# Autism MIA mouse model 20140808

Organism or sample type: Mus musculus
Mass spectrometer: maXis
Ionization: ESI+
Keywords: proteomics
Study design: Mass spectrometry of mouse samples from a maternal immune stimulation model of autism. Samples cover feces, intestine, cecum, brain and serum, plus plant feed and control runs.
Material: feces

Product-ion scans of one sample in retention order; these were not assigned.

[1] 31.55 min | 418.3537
MZ	rel. int. (%)
119.088	17
122.024	15
159.119	25
183.116	21
380.708	15
381.315	20
390.701	16
401.342	21
416.288	23
418.352	100

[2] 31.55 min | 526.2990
MZ	rel. int. (%)
147.124	57
355.275	55
357.274	48
385.278	84
386.278	68
393.218	66
411.225	100
429.234	66
469.274	51
500.244	47

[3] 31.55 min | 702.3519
MZ	rel. int. (%)
118.090	15
143.033	14
184.075	16
278.224	14
333.785	14
464.180	19
498.164	20
670.138	14
684.327	19
702.350	100

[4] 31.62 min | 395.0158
MZ	rel. int. (%)
155.086	26
188.090	26
203.179	45
229.120	30
315.196	30
327.173	29
363.081	28
388.656	27
392.327	58
393.328	100

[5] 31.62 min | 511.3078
MZ	rel. int. (%)
267.155	5
279.139	6
339.283	6
411.244	6
413.266	100
414.272	37
415.272	5
473.283	6
492.217	5
511.307	24

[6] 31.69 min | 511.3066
MZ	rel. int. (%)
184.071	4
209.911	4
259.116	11
261.035	5
339.293	7
396.290	6
413.268	100
414.268	25
473.305	5
511.305	19

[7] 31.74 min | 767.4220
MZ	rel. int. (%)
167.079	20
335.210	29
355.257	18
355.333	20
399.161	18
430.234	18
545.863	17
707.928	19
741.500	19
767.414	100

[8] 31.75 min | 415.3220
MZ	rel. int. (%)
98.978	83
109.101	74
119.087	74
124.963	47
135.122	55
245.129	46
273.087	50
291.006	66
381.298	46
413.269	100

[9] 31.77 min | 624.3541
MZ	rel. int. (%)
393.213	44
411.215	60
412.216	39
429.234	44
430.234	34
447.244	69
527.194	100
545.210	72
546.212	67
624.350	67

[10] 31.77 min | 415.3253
MZ	rel. int. (%)
49.027	24
114.969	23
119.086	64
124.985	23
147.127	22
169.095	25
185.128	26
235.109	23
413.266	100
413.317	23

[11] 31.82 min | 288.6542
MZ	rel. int. (%)
106.076	83
137.059	92
149.035	88
185.111	88
195.095	89
216.976	95
229.148	82
245.067	100
270.105	92
270.144	83

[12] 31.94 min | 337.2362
MZ	rel. int. (%)
165.016	26
275.200	30
280.144	25
296.145	25
314.181	26
314.664	25
323.705	24
335.213	100
335.338	37
337.239	88

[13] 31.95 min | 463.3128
MZ	rel. int. (%)
123.087	37
123.116	36
177.166	35
294.129	37
294.283	56
325.273	75
335.258	37
429.236	40
461.285	47
463.308	100

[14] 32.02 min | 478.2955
MZ	rel. int. (%)
184.078	54
280.146	55
306.275	100
337.270	54
338.285	58
431.227	53
442.339	71
449.261	54
466.774	72
475.793	71

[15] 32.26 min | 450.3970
MZ	rel. int. (%)
99.039	18
137.060	79
149.130	19
313.272	20
357.280	85
358.283	29
375.292	22
389.339	100
390.343	60
448.341	23

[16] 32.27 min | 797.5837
MZ	rel. int. (%)
357.276	89
358.281	32
389.346	100
390.338	30
403.211	44
404.285	27
404.331	41
406.248	37
600.923	33
785.592	31

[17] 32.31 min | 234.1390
MZ	rel. int. (%)
128.042	46
134.051	46
164.073	86
177.084	50
198.117	58
207.118	56
216.131	56
217.072	52
225.132	100
234.141	73

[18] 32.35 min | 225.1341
MZ	rel. int. (%)
90.079	29
95.045	35
125.059	35
163.068	44
170.082	38
203.135	37
205.136	46
207.129	39
216.130	39
225.133	100

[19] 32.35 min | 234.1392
MZ	rel. int. (%)
107.090	34
123.072	33
143.047	31
150.059	30
171.087	31
207.125	32
215.102	31
216.136	31
225.129	100
234.138	83

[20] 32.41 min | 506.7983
MZ	rel. int. (%)
184.071	64
355.258	68
357.272	89
358.281	100
415.258	53
415.288	99
466.286	57
486.277	63
490.357	63
504.371	56

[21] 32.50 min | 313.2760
MZ	rel. int. (%)
132.022	84
202.021	68
218.763	66
243.116	65
254.149	99
255.142	65
288.138	65
288.171	100
288.205	62
300.696	80

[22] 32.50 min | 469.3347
MZ	rel. int. (%)
147.121	72
159.119	59
161.132	69
177.167	67
219.133	100
319.192	80
357.286	91
413.221	60
441.346	60
452.312	67

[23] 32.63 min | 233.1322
MZ	rel. int. (%)
95.049	100
121.036	84
145.069	67
148.085	97
175.123	76
195.062	71
199.109	60
203.074	100
211.132	79
229.124	67

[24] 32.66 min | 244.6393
MZ	rel. int. (%)
134.045	13
136.873	14
168.081	13
178.074	14
179.087	14
193.056	14
215.124	19
224.127	23
233.130	100
241.207	14

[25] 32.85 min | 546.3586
MZ	rel. int. (%)
181.101	43
184.071	100
187.077	46
345.233	42
393.153	44
413.227	47
431.315	50
434.169	48
438.759	42
544.368	46

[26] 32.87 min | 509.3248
MZ	rel. int. (%)
339.293	37
413.273	72
468.373	37
470.352	37
471.314	42
471.363	47
506.260	37
506.291	50
507.296	44
509.318	100

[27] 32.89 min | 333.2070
MZ	rel. int. (%)
149.071	84
168.150	99
200.089	87
201.806	94
209.075	99
249.150	84
287.136	82
290.156	91
299.057	100
331.181	79

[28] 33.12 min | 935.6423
MZ	rel. int. (%)
433.231	14
475.334	14
477.253	11
479.311	100
480.312	51
481.327	58
482.329	12
497.312	12
513.300	11
519.083	11

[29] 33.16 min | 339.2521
MZ	rel. int. (%)
165.039	15
194.221	17
247.154	16
277.233	18
305.185	15
308.693	16
319.207	17
337.100	24
337.239	32
339.252	100

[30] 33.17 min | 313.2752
MZ	rel. int. (%)
109.102	24
259.153	23
279.168	35
285.172	24
288.173	100
296.179	24
297.177	25
299.187	36
299.689	25
309.042	24
